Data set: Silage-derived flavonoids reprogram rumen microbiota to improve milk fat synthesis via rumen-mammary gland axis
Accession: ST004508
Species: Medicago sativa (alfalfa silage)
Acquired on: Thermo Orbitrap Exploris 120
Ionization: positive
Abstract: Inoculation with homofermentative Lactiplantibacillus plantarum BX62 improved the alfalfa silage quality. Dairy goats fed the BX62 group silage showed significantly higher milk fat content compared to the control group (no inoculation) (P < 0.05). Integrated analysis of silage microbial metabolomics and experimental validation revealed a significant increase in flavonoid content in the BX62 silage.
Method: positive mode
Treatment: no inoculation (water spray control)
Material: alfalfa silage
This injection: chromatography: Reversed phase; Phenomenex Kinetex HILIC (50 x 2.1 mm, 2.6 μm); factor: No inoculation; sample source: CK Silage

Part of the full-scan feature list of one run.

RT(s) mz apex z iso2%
281 433.2929 1.8e6 - -
281 361.2731 1.7e6 - -
281 615.4040 1.4e6 - -
281 422.2903 1.3e6 - -
281 299.2579 7.2e6 1 -
281 701.3506 7.0e6 1 10
281 367.2631 5.7e6 1 -
281 245.2261 5.2e6 1 -
281 454.3531 2.5e6 - -
281 491.3729 2.0e6 - -
281 439.3216 2.0e6 - -
281 665.3892 2.0e6 1 -
281 599.4094 1.8e6 - -
281 464.2769 1.5e6 - -
281 343.3316 1.4e6 - -
281 617.4192 1.4e6 - -
281 665.2968 1.4e6 - -
282 457.3311 8.1e6 1 -
282 343.2840 8.1e6 1 -
282 696.3950 7.4e6 1 11
282 503.3365 6.1e6 1 -
282 320.2557 4.0e6 1 -
282 400.3418 3.0e6 1 -
282 377.2670 2.4e6 - -
282 398.2900 2.2e6 - -
282 377.3046 2.1e6 - -
282 503.4092 1.6e6 - -
282 679.3689 2.7e6 1 -
282 322.2363 1.9e6 - -
282 485.3246 1.3e6 - -
282 758.5676 1.3e6 - -
282 410.3263 6.3e6 1 -
282 392.3157 4.7e6 1 -
282 774.5933 3.3e6 1 -
282 468.2959 1.6e6 1 -
282 757.5656 1.6e6 - -
282 779.5494 1.6e6 1 -
282 520.4359 1.3e6 - -
283 339.2889 4.4e6 1 -
283 388.3423 1.6e6 - -
